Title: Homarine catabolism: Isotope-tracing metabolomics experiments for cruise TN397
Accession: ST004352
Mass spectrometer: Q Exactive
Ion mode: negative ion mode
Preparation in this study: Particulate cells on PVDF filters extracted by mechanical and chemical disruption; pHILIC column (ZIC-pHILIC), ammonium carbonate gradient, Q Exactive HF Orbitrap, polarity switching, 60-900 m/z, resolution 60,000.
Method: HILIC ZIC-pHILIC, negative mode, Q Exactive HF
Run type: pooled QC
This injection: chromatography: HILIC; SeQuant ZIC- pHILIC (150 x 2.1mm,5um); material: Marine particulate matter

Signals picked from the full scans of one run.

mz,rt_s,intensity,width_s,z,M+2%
61.0268,1233,8.8e4,9,-,-
176.0573,1233,5.7e4,12,-,-
113.0234,1233,4.3e4,15,-,-
230.1046,1234,5.3e4,45,-,-
61.0163,1235,5.1e5,6,-,-
199.0620,1235,7.8e4,15,-,-
167.0567,1235,6.0e4,80,-,-
207.0884,1235,6.0e4,19,-,-
93.0195,1235,5.3e4,52,-,-
146.0463,1235,5.0e4,40,-,-
178.0729,1235,4.7e4,7,-,-
119.0241,1236,2.2e5,22,-,-
120.0193,1236,1.5e5,43,-,-
123.0189,1236,1.5e5,36,-,-
117.0198,1236,1.3e5,7,-,-
155.0454,1236,7.1e4,24,-,-
213.0738,1236,5.6e4,6,-,-
124.0393,1236,5.2e4,7,-,-
203.0571,1236,4.8e4,21,-,-
153.0661,1236,4.4e4,18,-,-
116.0244,1237,2.0e5,58,-,-
191.0934,1237,9.5e4,19,-,-
61.0367,1237,5.9e4,15,-,-
155.0355,1237,5.7e4,12,-,-
85.0032,1237,5.6e4,62,-,-
137.0710,1237,4.8e4,20,-,-
99.0076,1237,4.7e4,42,-,-
144.0195,1237,4.3e4,8,-,-
227.0687,1237,4.2e4,8,-,-
119.0353,1237,7.2e4,48,-,-
94.9631,1237,6.3e4,27,-,-
176.0653,1237,4.8e4,15,-,-
101.0233,1238,1.5e5,18,-,-
171.1384,1239,4.9e4,15,-,-
215.0095,1241,5.0e4,19,-,-
96.0556,1242,1.8e5,149,-,-
147.0555,1242,6.4e4,42,-,-
263.9119,1242,5.5e4,5,-,-
160.0701,1242,4.7e4,11,-,-
185.0462,1242,4.5e4,13,-,-
168.0771,1242,4.3e4,16,-,-
61.0268,1244,8.5e4,14,-,-
61.0087,1244,8.2e4,8,-,-
168.0407,1244,4.5e4,34,-,-
61.0174,1245,4.7e5,5,-,-
180.0773,1246,6.9e4,25,-,-
141.0660,1248,4.7e4,11,-,-
207.9530,1248,4.3e4,16,-,-
112.0393,1249,1.1e5,73,-,-
61.0052,1249,9.4e4,5,-,-
176.0824,1249,6.1e4,9,-,-
103.0390,1249,4.4e4,6,-,-
156.0406,1250,5.2e4,24,-,-
220.0837,1250,5.7e4,22,-,-
61.2216,1251,4.7e4,8,-,-
114.0186,1252,2.0e5,99,-,-
117.0198,1252,1.1e5,19,-,-
123.0302,1252,6.6e4,58,-,-
243.0999,1252,5.9e4,10,-,-
121.0590,1252,5.8e4,69,-,-
109.0033,1252,4.9e4,27,-,-
178.0729,1252,4.9e4,19,-,-
164.0651,1252,4.5e4,14,-,-
125.0539,1252,4.3e4,8,-,-
136.0142,1252,4.2e4,14,-,-
61.0044,1253,1.1e5,6,-,-
177.0411,1253,6.9e4,32,-,-
135.0384,1253,5.3e4,73,-,-
84.0443,1253,5.0e4,64,-,-
241.0844,1253,4.9e4,12,-,-
61.0430,1253,4.3e4,6,-,-
125.0710,1255,4.4e4,7,-,-
113.0234,1255,4.3e4,21,-,-
96.0555,1256,1.6e5,9,-,-
213.0886,1256,5.0e4,14,-,-
119.0478,1256,4.6e4,22,-,-
127.0139,1257,4.8e4,14,-,-
141.0660,1258,6.1e4,48,-,-
229.0843,1259,4.4e4,15,-,-
150.9586,1260,6.3e4,65,-,-
99.0552,1260,5.8e4,22,-,-
118.0036,1260,5.5e4,20,-,-
82.9598,1260,5.5e4,30,-,-
61.0082,1261,1.3e5,6,-,-
96.0192,1261,7.1e4,14,-,-
153.0297,1261,5.6e4,32,-,-
207.0884,1261,5.6e4,14,-,-
112.0029,1261,5.6e4,40,-,-
102.0186,1261,5.1e4,24,-,-
108.0274,1261,4.7e4,6,-,-
203.0572,1261,4.3e4,7,-,-
152.0344,1261,4.3e4,12,-,-
97.0396,1262,5.2e5,126,-,-
134.9809,1262,2.5e5,112,-,-
135.0554,1262,1.7e5,44,-,-
135.0302,1262,1.5e5,18,-,-
112.9982,1262,1.4e5,110,-,-
107.0368,1262,1.2e5,14,-,-
137.0459,1262,1.0e5,16,-,-
94.0400,1262,8.1e4,17,-,-
176.0572,1262,6.5e4,17,-,-
125.0710,1262,6.4e4,17,-,-
92.0259,1262,5.5e4,6,-,-
168.0771,1262,5.3e4,9,-,-
136.9391,1262,4.9e4,9,-,-
164.0570,1262,4.8e4,27,-,-
232.0839,1262,4.8e4,8,-,-
103.0389,1262,4.3e4,22,-,-
181.0727,1262,4.2e4,7,-,-
218.0679,1262,4.2e4,11,-,-
182.0565,1262,5.5e4,17,-,-
112.0506,1262,5.1e4,76,-,-
122.0355,1263,5.2e5,8,-,-
61.0054,1265,1.0e5,7,-,-
217.0729,1265,5.9e4,16,-,-
83.0320,1265,5.1e4,7,-,-
115.0390,1266,1.2e5,25,-,-
61.0267,1267,8.6e4,30,-,-
213.0892,1267,6.1e4,10,-,-
208.9496,1267,4.2e4,24,-,-
155.0355,1268,5.1e4,23,-,-
255.9231,1269,4.3e4,8,-,-
89.9797,1270,4.9e4,50,-,-
283.2645,1272,4.3e4,32,-,-
151.0505,1273,1.1e5,5,-,-
126.0186,1273,4.8e4,68,-,-
66.0166,1273,4.5e4,20,-,-
149.0824,1273,4.4e4,8,-,-
200.0574,1274,7.0e4,25,-,-
92.0130,1274,5.3e4,34,-,-
170.0465,1274,4.9e4,7,-,-
207.0884,1274,4.8e4,7,-,-
119.0479,1274,4.6e4,6,-,-
132.0387,1274,4.2e4,8,-,-
127.0139,1275,5.0e4,11,-,-
61.0268,1277,8.8e4,10,-,-
110.0369,1277,4.8e4,17,-,-
205.1593,1278,5.5e4,8,-,-
93.0002,1279,4.8e4,46,-,-
243.0998,1279,4.4e4,12,-,-
61.0087,1280,1.0e5,9,-,-
115.0057,1280,5.9e4,28,-,-
171.1384,1280,5.2e4,16,-,-
185.0462,1280,5.0e4,16,-,-
114.0550,1280,4.9e4,38,-,-
123.0667,1280,4.3e4,21,-,-
94.9631,1282,5.6e4,36,-,-
61.0367,1284,6.9e4,10,-,-
122.0714,1286,4.8e4,19,-,-
196.0624,1287,6.9e4,32,-,-
156.0406,1287,5.8e4,16,-,-
164.0571,1287,5.7e4,21,-,-
226.0734,1287,5.3e4,11,-,-
213.0888,1287,5.1e4,5,-,-
103.0389,1287,4.4e4,6,-,-
91.0210,1288,2.2e5,198,-,-
135.0384,1288,4.3e4,23,-,-
143.0705,1288,4.2e4,5,-,-
98.9657,1288,5.2e5,95,-,-
190.0617,1288,4.5e4,38,-,-
61.9981,1289,9.9e4,27,-,-
149.9619,1289,5.6e4,20,-,-
61.0084,1290,8.5e4,6,-,-
61.0359,1291,8.7e4,28,-,-
156.0559,1291,6.9e4,26,-,-
96.0556,1292,1.7e5,75,-,-
117.0190,1293,9.2e4,20,-,-
143.0452,1294,4.3e4,8,-,-
96.9590,1295,5.0e5,7,-,-
61.0175,1295,3.6e5,10,-,-
61.0025,1296,1.4e5,7,-,-
61.0042,1296,1.1e5,29,-,-
61.0088,1297,1.3e5,8,-,-
61.0270,1297,8.3e4,17,-,-
61.0430,1297,5.2e4,50,-,-
185.0463,1297,5.0e4,33,-,-
93.0195,1297,5.0e4,40,-,-
230.1046,1297,4.7e4,30,-,-
164.0651,1297,4.7e4,23,-,-
88.0393,1298,4.6e4,20,-,-
120.0557,1299,5.4e5,8,-,-
155.0356,1299,6.4e4,20,-,-
168.0407,1299,6.2e4,17,-,-
225.0892,1299,5.7e4,32,-,-
144.0194,1299,5.3e4,6,-,-
84.0443,1299,5.1e4,33,-,-
96.0273,1303,4.4e4,8,-,-
211.0734,1303,4.3e4,13,-,-
61.0007,1305,5.3e5,68,-,-
118.0036,1305,7.7e4,20,-,-
103.0389,1305,4.6e4,48,-,-
61.0366,1306,7.4e4,42,-,-
69.0163,1306,5.0e4,18,-,-
61.0087,1307,1.2e5,6,-,-
61.2216,1307,4.9e4,31,-,-
61.0042,1308,1.1e5,8,-,-
99.0077,1308,4.6e4,6,-,-
61.0268,1309,7.0e4,24,-,-
113.0233,1309,4.5e4,33,-,-
61.0088,1312,1.2e5,10,-,-
117.0448,1312,8.7e4,47,-,-
82.9598,1312,5.6e4,27,-,-
146.0464,1312,4.2e4,8,-,-
137.0710,1313,4.3e4,28,-,-
117.0195,1314,1.4e5,9,-,-
214.0805,1314,6.3e4,32,-,-
131.0434,1314,4.5e4,11,-,-
84.0443,1314,4.8e4,34,-,-
61.0430,1315,5.6e4,8,-,-
171.1384,1315,5.6e4,29,-,-
206.0680,1315,4.9e4,10,-,-
192.0774,1317,5.0e4,25,-,-
190.0617,1317,5.0e4,13,-,-
215.0934,1317,4.6e4,8,-,-
112.0393,1318,1.2e5,65,-,-
61.9982,1318,8.9e4,12,-,-
232.0840,1318,5.4e4,46,-,-
164.0822,1319,9.1e4,28,-,-
213.0888,1319,4.8e4,18,-,-
117.0198,1323,9.9e4,11,-,-
108.0444,1323,7.2e4,24,-,-
164.0652,1323,5.0e4,23,-,-
146.0462,1323,4.9e4,7,-,-
61.0064,1324,6.0e4,9,-,-
99.0553,1325,5.8e4,46,-,-
164.0571,1325,4.7e4,15,-,-
122.0430,1325,4.4e4,9,-,-
61.0270,1327,8.0e4,9,-,-
174.0779,1328,8.7e4,8,-,-
204.0887,1328,6.4e4,54,-,-
121.0590,1328,5.4e4,20,-,-
109.9409,1328,5.3e4,29,-,-
130.0401,1328,4.9e5,131,1,-
98.0349,1328,1.6e5,16,-,-
138.0300,1328,1.5e5,33,-,-
104.0243,1328,1.5e5,31,-,-
112.0393,1328,1.3e5,6,-,-
79.0290,1328,1.1e5,34,-,-
85.0396,1328,1.0e5,8,-,-
97.0032,1328,9.1e4,23,-,-
80.0242,1328,6.7e4,60,-,-
109.0033,1328,6.5e4,24,-,-
182.0565,1328,6.0e4,47,-,-
170.0466,1328,5.6e4,23,-,-
243.1000,1328,5.5e4,17,-,-
220.0837,1328,4.7e4,19,-,-
153.0411,1328,4.4e4,7,-,-
153.0661,1328,4.3e4,25,-,-
143.0705,1330,4.4e4,8,-,-
137.0460,1331,1.1e5,31,-,-
116.0343,1331,1.0e5,30,-,-
168.0772,1331,5.8e4,36,-,-
93.0002,1331,5.6e4,24,-,-
153.0297,1332,5.7e4,78,-,-
146.0463,1332,4.4e4,14,-,-
61.0085,1334,1.4e5,8,-,-
88.0393,1334,5.3e4,23,-,-
156.9423,1334,4.8e4,10,-,-
119.0479,1334,4.7e4,12,-,-
112.0029,1335,5.3e4,16,-,-
256.9467,1337,6.1e4,20,-,-
115.0058,1339,6.6e4,37,-,-
103.0290,1340,4.7e4,20,-,-
170.0465,1340,4.5e4,24,-,-
97.0396,1341,5.0e5,9,-,-
96.9590,1341,4.9e5,4,-,-
108.0192,1341,4.8e5,9,-,-
111.0553,1341,4.2e5,254,-,-
76.0028,1341,2.4e5,8,-,-
94.0035,1341,1.4e5,6,-,-
117.0198,1341,1.4e5,6,-,-
61.0088,1341,1.2e5,8,-,-
193.0726,1341,8.3e4,8,-,-
85.0032,1341,7.6e4,19,-,-
168.0408,1341,7.3e4,5,-,-
263.9121,1341,6.9e4,26,-,-
118.0036,1341,6.0e4,38,-,-
215.0937,1341,5.3e4,8,-,-
141.0660,1341,5.2e4,56,-,-
125.0711,1341,4.3e4,45,-,-
124.0506,1342,5.2e5,150,1,-
93.0083,1342,5.0e5,44,-,-
69.0082,1342,3.3e5,31,-,-
149.0460,1342,2.8e5,9,-,-
137.0347,1342,2.7e5,9,-,-
116.0244,1342,2.4e5,93,-,-
152.0457,1342,2.0e5,8,-,-
140.0456,1342,2.0e5,8,-,-
164.0458,1342,1.9e5,39,-,-
166.0615,1342,1.7e5,9,-,-
120.0193,1342,1.7e5,38,-,-
202.0731,1342,1.7e5,9,-,-
110.0430,1342,1.5e5,36,-,-
150.0300,1342,1.5e5,45,-,-
115.0139,1342,8.3e4,36,-,-
180.0773,1342,6.5e4,17,-,-
167.0567,1342,5.8e4,62,-,-
127.0140,1342,5.5e4,46,-,-
232.0839,1342,5.1e4,5,-,-
185.0462,1342,5.1e4,12,-,-
61.0430,1342,4.9e4,10,-,-
168.0772,1342,4.2e4,7,-,-
118.0400,1343,5.3e5,36,-,-
121.0397,1343,4.7e5,12,-,-
175.0619,1343,4.1e5,41,-,-
161.0461,1343,2.2e5,46,-,-
139.0504,1343,2.0e5,9,-,-
96.0556,1343,2.0e5,41,-,-
146.0351,1343,1.9e5,7,-,-
173.0462,1343,1.7e5,41,-,-
146.0714,1343,1.6e5,23,-,-
110.0237,1343,1.3e5,45,-,-
188.0573,1343,9.5e4,10,-,-
176.0459,1343,9.3e4,11,-,-
191.0933,1343,9.3e4,27,-,-
141.0296,1343,8.5e4,6,-,-
203.0571,1343,6.6e4,57,-,-
147.0555,1343,6.5e4,44,-,-
182.0563,1343,6.5e4,7,-,-
192.0773,1343,6.2e4,7,-,-
207.0883,1343,5.6e4,43,-,-
217.0727,1343,5.3e4,38,-,-
61.0042,1345,1.1e5,3,-,-
61.0110,1345,5.4e4,13,-,-
87.0440,1346,2.3e5,18,-,-
61.0047,1349,1.1e5,6,-,-
107.0368,1349,8.0e4,6,-,-
89.9797,1349,5.7e4,70,-,-
148.0620,1349,4.9e4,46,-,-
156.0406,1349,4.5e4,7,-,-
139.0139,1349,4.5e4,13,-,-
160.0701,1349,4.2e4,5,-,-
135.0384,1350,5.8e4,65,-,-
123.0666,1350,4.5e4,19,-,-
133.0398,1351,1.9e5,15,-,-
123.0302,1351,6.9e4,65,-,-
84.0443,1351,5.2e4,7,-,-
73.0157,1352,2.8e5,19,-,-
94.0287,1352,2.1e5,8,-,-
160.0509,1352,2.0e5,48,-,-
127.0503,1352,1.5e5,46,-,-
216.0888,1352,1.2e5,14,-,-
135.0667,1352,1.0e5,36,-,-
205.0728,1352,8.2e4,14,-,-
93.0276,1352,7.1e4,67,-,-
162.0302,1352,6.8e4,11,-,-
225.0892,1352,5.7e4,36,-,-
230.1046,1352,5.6e4,33,-,-
121.0033,1352,4.8e4,7,-,-
211.0734,1352,4.5e4,6,-,-
110.0369,1352,4.4e4,14,-,-
61.0087,1353,1.4e5,18,-,-
137.0460,1353,1.1e5,34,-,-
203.0934,1353,7.7e4,7,-,-
214.0803,1353,5.1e4,26,-,-
80.0242,1353,4.8e4,23,-,-
157.0113,1354,5.9e4,61,-,-
135.9817,1354,4.5e4,20,-,-
155.0355,1355,6.6e4,26,-,-
144.0195,1355,4.6e4,14,-,-
61.0362,1355,4.5e4,5,-,-
69.0163,1357,6.4e4,17,-,-
61.0430,1357,4.8e4,18,-,-
190.0617,1358,5.7e4,49,-,-
82.9598,1358,5.3e4,29,-,-
119.0240,1359,2.9e5,33,-,-
178.0616,1359,1.5e5,21,-,-
92.0324,1359,1.2e5,29,-,-
154.0614,1359,1.2e5,26,-,-
158.0464,1359,1.1e5,5,-,-
191.0570,1359,9.2e4,56,-,-
61.0269,1359,8.6e4,23,-,-
200.0938,1359,8.1e4,4,-,-
158.0352,1359,7.5e4,14,-,-
232.0840,1359,7.3e4,27,-,-
199.0620,1359,6.9e4,45,-,-
123.0383,1359,6.7e4,19,-,-
136.0142,1359,6.7e4,20,-,-
158.0715,1359,6.7e4,21,-,-
172.0510,1359,5.6e4,29,-,-
226.0733,1359,4.9e4,54,-,-
194.0567,1359,4.8e4,15,-,-
249.9705,1359,4.6e4,9,-,-
192.0774,1359,4.5e4,7,-,-
119.0434,1359,4.5e4,7,-,-
164.0571,1360,4.7e4,30,-,-
84.0443,1362,5.8e4,13,-,-
112.0505,1362,5.1e4,26,-,-
97.0396,1363,5.0e5,36,-,-
111.0189,1363,3.3e5,35,-,-
133.0398,1363,1.8e5,16,-,-
123.0189,1363,1.7e5,27,-,-
135.0302,1363,1.2e5,30,-,-
177.0412,1363,8.0e4,27,-,-
92.0130,1363,6.0e4,15,-,-
169.0512,1363,4.4e4,28,-,-
121.0397,1364,4.0e5,31,-,-
100.0393,1364,1.7e5,190,-,-
89.9798,1364,8.2e4,8,-,-
142.0401,1364,8.1e4,12,-,-
